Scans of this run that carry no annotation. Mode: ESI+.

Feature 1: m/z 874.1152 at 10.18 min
# Peak m/z	Relative intensity
117.092	1
157.105	1
175.135	1
186.127	1
226.955	1
389.255	1
447.298	1
505.342	1
563.382	1
621.427	1
679.468	1
737.513	1
795.551	1
853.587	1
872.604	1
874.116	100

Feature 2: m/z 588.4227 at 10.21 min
# Peak m/z	Relative intensity
117.093	40
175.134	32
313.203	39
331.215	44
371.245	31
380.252	34
389.254	84
409.270	40
438.295	56
447.299	100
448.302	26
467.315	49
496.337	42
505.344	81
563.387	73
564.387	28
585.446	24

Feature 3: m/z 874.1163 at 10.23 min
# Peak m/z	Relative intensity
117.093	1
389.256	1
447.298	1
505.343	1
563.381	1
621.427	1
679.469	1
737.510	1
795.554	1
872.607	1
874.116	100

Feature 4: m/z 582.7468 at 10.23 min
# Peak m/z	Relative intensity
117.093	57
164.923	35
186.126	31
313.199	37
342.225	35
351.228	40
371.245	37
380.251	76
380.753	32
389.255	91
409.272	79
438.293	75
447.299	100
467.317	56
496.335	34
505.339	51
580.059	41
580.395	33

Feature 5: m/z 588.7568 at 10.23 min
# Peak m/z	Relative intensity
175.134	28
313.201	36
331.214	52
351.227	24
380.253	33
389.257	67
409.271	39
438.293	48
447.297	100
448.299	30
467.318	31
496.338	43
505.339	60
506.346	25
563.385	65

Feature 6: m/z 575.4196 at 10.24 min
# Peak m/z	Relative intensity
87.045	4
108.088	5
117.092	8
137.109	6
142.942	5
164.923	14
226.956	4
243.945	4
265.141	4
389.258	5
447.299	5
505.343	4
563.390	4
573.177	5
573.366	5
573.412	7
573.447	8
575.422	100

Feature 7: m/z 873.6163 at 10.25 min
# Peak m/z	Relative intensity
117.092	1
157.106	1
175.134	1
186.127	1
389.256	1
447.299	1
505.341	1
563.383	1
621.427	1
679.469	1
737.512	1
873.615	100

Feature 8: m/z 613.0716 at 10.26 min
# Peak m/z	Relative intensity
305.301	4
306.280	3
590.074	100
590.408	96
590.743	58
591.078	27
591.410	8
591.740	3
609.505	3
609.755	14
610.093	7
610.418	6
610.447	7
610.519	5
610.570	9
611.494	6

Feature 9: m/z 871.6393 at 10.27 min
# Peak m/z	Relative intensity
117.092	73
157.106	51
157.124	40
175.135	54
186.127	48
215.147	45
226.954	57
233.178	39
389.256	75
447.296	92
505.341	98
563.383	95
621.427	95
679.468	100
737.516	70
795.560	75
853.596	49
868.575	53

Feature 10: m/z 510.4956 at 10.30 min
# Peak m/z	Relative intensity
129.986	7
142.941	37
224.242	8
236.241	100
237.243	21
252.270	9
254.250	13
264.272	65
265.274	21
282.284	12
507.482	7
508.564	8
510.494	14

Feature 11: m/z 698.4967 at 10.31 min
# Peak m/z	Relative intensity
90.975	1
115.113	1
158.966	3
173.155	1
226.954	10
414.306	1
417.227	1
427.258	1
627.428	1
669.491	1
670.483	1
695.442	1
695.530	1
695.573	1
696.454	1
696.559	1
696.804	1
698.497	100

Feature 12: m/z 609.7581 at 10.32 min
# Peak m/z	Relative intensity
200.957	3
283.270	2
305.300	3
306.301	2
447.295	2
563.380	2
590.076	18
590.410	15
590.745	8
591.076	2
606.451	1
606.487	1
606.558	1
607.408	3
607.473	4
607.915	2
608.172	2
609.755	100

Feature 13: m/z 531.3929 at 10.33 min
# Peak m/z	Relative intensity
90.978	14
129.990	2
158.967	15
226.949	9
262.259	2
528.464	2
529.371	5
531.392	100

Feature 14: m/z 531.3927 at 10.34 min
# Peak m/z	Relative intensity
90.979	9
158.966	17
226.955	11
262.259	4
264.272	3
529.330	4
529.385	4
529.426	3
529.822	3
531.395	100

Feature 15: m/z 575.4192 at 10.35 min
# Peak m/z	Relative intensity
107.968	2
129.988	2
158.964	2
164.923	4
216.924	2
226.955	3
261.151	50
262.151	7
275.164	4
289.184	3
572.476	2
573.179	5
573.406	10
573.457	37
573.857	5
573.912	3
575.421	100

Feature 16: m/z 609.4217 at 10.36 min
# Peak m/z	Relative intensity
129.989	1
200.954	1
305.297	1
389.254	1
438.295	1
447.301	1
505.341	1
563.381	1
590.078	1
590.745	1
606.468	1
607.504	1
607.894	1
609.422	100

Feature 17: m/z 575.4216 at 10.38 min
# Peak m/z	Relative intensity
158.965	2
164.921	5
200.952	2
216.927	3
261.150	36
262.154	5
275.163	4
289.185	7
291.199	3
317.216	3
572.484	2
573.178	5
573.358	7
573.400	9
573.454	32
573.841	2
575.420	100

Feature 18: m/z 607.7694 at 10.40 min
# Peak m/z	Relative intensity
117.093	67
226.953	43
265.965	43
331.212	45
371.243	34
389.255	85
409.274	73
438.293	58
447.300	75
467.315	65
467.821	33
496.338	32
505.340	100
563.383	79
604.472	43
605.456	73

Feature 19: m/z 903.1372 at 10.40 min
# Peak m/z	Relative intensity
157.103	1
175.134	1
186.126	1
226.955	2
362.933	1
389.252	1
430.922	1
447.297	1
505.344	1
563.383	1
621.427	2
622.432	1
679.465	1
737.517	1
795.560	1
853.586	1
900.157	1
903.137	100

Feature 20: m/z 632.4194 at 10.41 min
# Peak m/z	Relative intensity
90.978	3
158.966	13
226.955	29
317.176	4
609.422	88
609.754	100
610.089	65
610.424	23
610.758	7
629.475	8
630.480	5

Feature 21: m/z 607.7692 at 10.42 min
# Peak m/z	Relative intensity
117.092	34
175.134	34
186.126	45
265.967	32
331.214	37
351.231	31
371.250	36
380.251	44
389.257	82
409.276	48
438.295	45
447.299	100
467.315	44
496.340	37
505.341	96
506.345	31
563.382	65
605.449	69

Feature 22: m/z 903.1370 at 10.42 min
# Peak m/z	Relative intensity
99.082	1
117.093	1
157.122	1
186.129	1
226.955	1
233.181	1
389.258	1
447.300	1
505.340	1
563.380	1
621.426	1
622.430	1
679.466	1
737.509	1
738.524	1
795.557	1
901.632	1
903.137	100

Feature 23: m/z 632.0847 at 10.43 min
# Peak m/z	Relative intensity
90.978	4
158.966	7
226.955	17
609.420	91
609.756	100
610.091	59
610.424	25
610.758	8
629.464	4

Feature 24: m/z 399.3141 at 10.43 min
# Peak m/z	Relative intensity
90.977	6
129.989	16
397.340	5
399.312	100

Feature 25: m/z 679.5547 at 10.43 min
# Peak m/z	Relative intensity
90.978	4
216.925	4
226.954	5
337.111	4
365.140	8
399.215	3
412.374	3
609.417	9
609.751	4
676.483	10
676.796	6
676.991	3
677.130	5
677.452	15
677.528	34
677.714	3
679.555	100

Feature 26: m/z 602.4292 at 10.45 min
# Peak m/z	Relative intensity
117.093	55
313.202	52
315.160	67
351.229	44
371.248	43
380.252	75
389.255	100
409.271	93
409.774	40
438.295	78
438.800	40
447.297	99
467.315	68
496.338	51
505.340	58
599.407	88
599.740	67
600.075	53

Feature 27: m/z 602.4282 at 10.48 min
# Peak m/z	Relative intensity
117.093	28
313.203	25
315.160	23
321.246	100
343.226	38
351.230	24
380.253	47
389.256	48
409.271	47
438.295	38
447.298	47
467.316	42
496.337	27
505.340	30
599.411	48
599.466	34
599.741	36
600.073	24

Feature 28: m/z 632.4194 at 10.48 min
# Peak m/z	Relative intensity
158.968	7
226.954	13
317.180	5
609.422	90
609.757	100
610.090	66
610.425	27
610.758	6
629.100	7
629.448	7
630.471	3

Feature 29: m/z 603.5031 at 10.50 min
# Peak m/z	Relative intensity
117.093	4
313.205	3
321.244	63
322.211	2
322.249	14
323.259	13
351.231	3
380.252	5
389.256	6
409.274	5
438.295	5
438.795	2
447.297	6
467.316	4
496.337	3
505.342	3
601.487	3
603.504	100

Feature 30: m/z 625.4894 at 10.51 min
# Peak m/z	Relative intensity
327.231	4
343.226	16
344.229	4
345.243	21
476.000	3
477.995	6
540.013	11
558.024	4
622.037	100
622.575	4
623.040	25
623.580	3
625.491	16

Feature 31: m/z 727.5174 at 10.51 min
# Peak m/z	Relative intensity
158.964	2
216.927	2
226.952	3
609.439	2
723.579	2
724.005	1
724.505	3
724.592	5
725.398	1
725.515	6
725.597	13
725.838	2
727.518	100

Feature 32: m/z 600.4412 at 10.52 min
# Peak m/z	Relative intensity
117.092	3
299.261	4
313.202	4
321.245	100
322.247	12
323.260	12
351.229	5
380.252	9
389.255	7
409.274	9
409.776	3
438.295	6
438.797	4
447.298	8
467.316	6
496.338	4
505.339	4
525.359	3

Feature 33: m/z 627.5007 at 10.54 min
# Peak m/z	Relative intensity
315.162	5
317.177	54
318.179	9
327.231	23
343.225	19
344.231	5
345.242	100
346.245	19
609.422	16
609.755	12
610.091	5
624.044	8
624.439	7
625.044	4
625.504	42
627.501	80

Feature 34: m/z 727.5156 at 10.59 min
# Peak m/z	Relative intensity
158.965	2
216.926	2
226.954	6
265.966	2
527.416	2
592.543	2
707.237	1
723.595	2
724.139	1
724.426	2
724.473	2
724.589	3
725.126	1
725.512	6
725.598	13
725.839	1
725.977	1
727.517	100

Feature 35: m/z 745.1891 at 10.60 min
# Peak m/z	Relative intensity
129.987	3
158.969	2
197.978	2
226.953	5
265.965	7
468.311	2
661.394	2
673.484	2
680.471	2
721.495	2
728.500	2
728.754	3
728.996	2
741.549	3
742.485	2
742.558	4
743.547	4
745.190	100

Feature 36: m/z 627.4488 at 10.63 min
# Peak m/z	Relative intensity
158.967	10
226.955	18
317.177	50
389.255	20
409.271	12
438.293	12
447.296	27
448.300	11
467.317	21
496.335	11
505.340	17
563.383	16
609.420	9
621.428	19
624.036	12
624.441	12
625.419	11
625.506	100

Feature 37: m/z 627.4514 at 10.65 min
# Peak m/z	Relative intensity
117.092	10
175.135	11
226.953	12
233.177	10
317.177	35
380.251	11
389.257	29
409.272	17
438.294	20
438.796	11
447.300	34
467.317	19
496.337	14
505.343	25
563.382	23
621.425	32
624.042	15
625.507	100

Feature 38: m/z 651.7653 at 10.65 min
# Peak m/z	Relative intensity
628.768	96
629.103	100
629.436	67
629.773	28
630.103	12

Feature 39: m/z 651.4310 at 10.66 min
# Peak m/z	Relative intensity
628.768	94
629.102	100
629.437	57
629.772	24
630.105	9

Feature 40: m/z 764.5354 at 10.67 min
# Peak m/z	Relative intensity
216.924	3
226.953	10
409.268	2
525.361	2
628.773	2
629.102	2
699.497	8
700.504	4
701.518	3
744.856	5
745.187	2
745.527	2
761.546	3
761.766	2
762.015	3
762.270	2
762.527	2
764.534	100

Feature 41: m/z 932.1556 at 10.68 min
# Peak m/z	Relative intensity
99.080	1
117.094	1
157.106	1
157.125	1
175.140	1
226.954	1
244.171	1
265.963	1
389.256	1
447.303	1
505.336	1
563.390	1
621.422	1
622.418	1
629.100	1
679.465	1
853.604	1
932.156	100

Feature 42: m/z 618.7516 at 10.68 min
# Peak m/z	Relative intensity
117.092	26
351.228	19
371.243	20
380.250	27
389.256	36
409.271	48
409.776	22
438.294	50
438.796	20
447.297	51
467.314	44
477.994	25
496.335	35
505.339	29
525.356	18
540.012	64
558.021	24
618.752	100

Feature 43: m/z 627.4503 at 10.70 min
# Peak m/z	Relative intensity
117.093	31
313.201	24
317.176	100
380.252	33
389.256	54
409.269	33
438.292	44
438.798	27
447.296	68
467.309	37
496.335	32
505.341	54
506.343	22
525.354	24
563.382	51
621.422	53
622.428	27
625.508	81

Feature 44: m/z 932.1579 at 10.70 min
# Peak m/z	Relative intensity
117.091	1
157.105	1
175.135	1
186.128	1
389.259	1
447.300	1
505.337	1
563.386	1
621.424	1
629.428	1
679.462	1
737.516	1
795.549	1
853.593	1
929.679	1
932.158	100

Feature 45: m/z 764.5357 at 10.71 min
# Peak m/z	Relative intensity
158.965	3
216.924	2
218.921	2
226.953	6
628.766	3
629.099	3
629.445	3
699.495	9
700.494	3
701.516	2
744.845	2
745.191	2
745.524	2
761.519	3
761.758	2
762.011	2
762.172	1
764.535	100

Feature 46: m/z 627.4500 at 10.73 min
# Peak m/z	Relative intensity
117.093	35
175.135	28
313.203	36
317.176	58
380.248	57
389.254	71
409.273	55
438.293	70
438.796	35
447.298	100
467.314	44
496.333	51
505.340	77
525.356	28
563.380	70
621.423	79
622.428	34
625.506	93

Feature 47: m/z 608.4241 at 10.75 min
# Peak m/z	Relative intensity
87.047	5
90.979	5
129.987	10
158.966	8
197.977	5
200.956	10
226.956	14
265.967	15
305.297	13
306.284	6
605.433	13
605.472	13
605.512	12
606.423	12
606.505	11
608.425	100

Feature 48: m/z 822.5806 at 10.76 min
# Peak m/z	Relative intensity
226.954	2
243.946	1
265.967	1
409.269	2
438.292	2
467.320	1
467.816	2
505.337	1
554.378	3
554.885	2
583.396	2
764.189	1
764.863	1
820.575	2
820.816	1
822.578	100

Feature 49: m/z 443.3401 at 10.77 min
# Peak m/z	Relative intensity
179.073	5
315.101	5
440.404	3
443.338	100

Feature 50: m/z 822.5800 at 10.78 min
# Peak m/z	Relative intensity
496.340	3
764.526	3
822.577	100

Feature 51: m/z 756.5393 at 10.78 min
# Peak m/z	Relative intensity
90.976	3
117.092	5
157.105	3
380.251	4
380.752	4
389.259	4
409.269	4
438.293	6
438.794	5
467.312	5
467.822	5
496.335	9
525.359	3
583.392	4
753.530	3
754.531	5
754.760	3
756.538	100

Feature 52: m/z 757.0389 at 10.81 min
# Peak m/z	Relative intensity
158.966	4
186.125	6
226.953	4
351.235	5
380.250	6
409.272	8
438.291	11
447.301	9
467.315	6
467.818	5
496.334	6
525.358	5
525.858	4
554.377	7
754.269	4
754.537	8
755.527	8
757.036	100

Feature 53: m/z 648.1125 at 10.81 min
# Peak m/z	Relative intensity
333.201	3
361.233	2
628.769	9
629.103	12
629.432	2
629.756	2
644.491	2
645.416	2
645.482	5
646.500	3
646.559	2
648.113	100

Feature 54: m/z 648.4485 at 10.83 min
# Peak m/z	Relative intensity
226.951	1
318.176	1
333.208	1
337.103	1
361.235	1
438.290	1
447.301	1
467.309	1
505.341	1
628.764	7
629.103	4
629.431	3
629.762	1
643.555	1
645.466	2
646.455	1
646.529	1
648.449	100

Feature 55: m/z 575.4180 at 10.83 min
# Peak m/z	Relative intensity
129.987	2
144.137	2
227.202	2
235.132	4
511.318	2
572.486	3
573.182	13
573.339	3
573.413	2
573.460	4
573.862	2
575.417	100

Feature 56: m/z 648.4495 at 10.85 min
# Peak m/z	Relative intensity
389.259	1
438.295	1
447.295	1
467.315	1
505.336	1
563.380	1
621.430	1
628.768	3
629.100	2
629.441	2
629.770	1
645.503	1
648.449	100

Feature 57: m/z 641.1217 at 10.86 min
# Peak m/z	Relative intensity
317.174	53
380.251	20
389.256	21
409.272	20
438.293	17
447.299	23
467.316	24
496.333	17
525.355	14
637.543	23
638.098	91
638.434	100
638.542	20
638.766	58
639.102	30
639.393	20
639.431	17
639.516	18

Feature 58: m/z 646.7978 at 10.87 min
# Peak m/z	Relative intensity
317.174	100
380.249	31
389.251	51
409.273	37
409.773	28
438.294	61
447.298	52
467.312	36
496.334	41
505.338	43
525.360	35
563.381	41
621.422	50
628.769	81
629.103	72
629.435	28
643.495	54
644.508	33

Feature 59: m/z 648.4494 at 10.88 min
# Peak m/z	Relative intensity
389.254	1
438.296	1
447.299	1
505.337	1
621.424	1
628.768	1
629.099	1
629.434	1
648.450	100

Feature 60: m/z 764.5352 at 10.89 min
# Peak m/z	Relative intensity
158.964	2
226.953	3
244.164	1
409.275	2
409.773	1
438.299	2
467.308	1
496.341	1
525.350	1
621.425	1
648.447	1
699.500	2
700.493	1
701.519	1
761.561	1
762.027	1
762.601	1
764.535	100

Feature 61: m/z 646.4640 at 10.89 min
# Peak m/z	Relative intensity
117.092	41
313.204	46
317.178	65
371.247	44
380.250	63
389.256	100
409.270	63
438.291	95
438.795	56
447.297	95
467.312	63
496.332	55
505.339	94
563.384	89
621.419	97
622.428	41
628.771	55
643.495	55

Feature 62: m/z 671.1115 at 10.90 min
# Peak m/z	Relative intensity
648.115	94
648.449	100
648.783	61
649.118	32
649.452	8

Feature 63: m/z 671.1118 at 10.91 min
# Peak m/z	Relative intensity
648.116	93
648.450	100
648.784	64
649.118	27
649.452	12

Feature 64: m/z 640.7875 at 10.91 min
# Peak m/z	Relative intensity
175.134	14
313.203	15
351.228	17
380.252	19
389.256	25
409.270	38
409.774	15
438.292	32
438.793	17
447.297	35
467.316	27
467.818	16
496.335	23
505.341	13
525.356	17
638.100	65
638.435	100
638.767	52

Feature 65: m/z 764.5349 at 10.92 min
# Peak m/z	Relative intensity
117.092	1
158.966	1
226.954	2
409.276	1
438.794	1
467.308	1
467.818	1
496.334	1
525.358	1
554.381	1
648.122	1
679.466	1
699.497	2
701.515	1
737.509	1
761.513	1
761.607	1
764.534	100

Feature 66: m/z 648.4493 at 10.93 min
# Peak m/z	Relative intensity
647.446	1
647.779	1
648.115	88
648.449	100
648.784	64

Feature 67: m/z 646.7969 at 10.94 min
# Peak m/z	Relative intensity
331.213	28
380.253	37
389.255	69
409.272	40
409.771	29
438.293	63
438.793	31
447.297	100
467.312	48
467.817	31
496.334	42
496.839	35
505.337	64
525.355	33
554.378	29
563.383	60
621.424	61
643.497	28

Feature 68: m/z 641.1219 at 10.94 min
# Peak m/z	Relative intensity
117.092	37
313.201	29
371.246	30
380.250	60
389.254	64
409.273	82
409.774	29
438.293	78
438.794	32
447.299	67
467.314	71
467.817	34
496.337	50
505.339	30
525.356	32
638.099	100
638.437	100
638.768	63

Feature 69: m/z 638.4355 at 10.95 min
# Peak m/z	Relative intensity
117.093	29
226.954	32
233.177	17
351.226	30
380.250	43
389.256	47
409.271	43
438.293	61
438.793	25
447.297	47
467.314	49
467.816	23
496.334	31
505.342	30
525.359	28
554.377	17
636.591	22
638.436	100

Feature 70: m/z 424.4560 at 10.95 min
# Peak m/z	Relative intensity
90.978	3
158.967	4
200.202	8
256.269	3
424.457	100

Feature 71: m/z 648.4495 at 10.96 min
# Peak m/z	Relative intensity
447.297	1
648.449	100

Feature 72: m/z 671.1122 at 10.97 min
# Peak m/z	Relative intensity
648.115	87
648.449	100
648.784	66
649.119	31
649.454	11
649.788	4

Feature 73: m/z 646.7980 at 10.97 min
# Peak m/z	Relative intensity
331.213	35
351.228	32
380.252	42
389.255	86
409.273	66
409.773	39
438.293	62
447.296	100
467.316	57
467.815	40
496.335	50
496.836	32
505.338	95
525.359	40
554.379	31
563.383	69
621.424	76
622.425	30

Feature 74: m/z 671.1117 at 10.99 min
# Peak m/z	Relative intensity
648.116	89
648.450	100
648.784	64
649.118	31
649.450	12

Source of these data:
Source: Homo sapiens
Acquired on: impact
Sample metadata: method: C18 reverse phase, positive ESI, Bruker Maxis Impact; clinical group: type 1 diabetes; material: feces; extract: methanol-water (1:1)
Data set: SEED Grants - - Fecal
MassIVE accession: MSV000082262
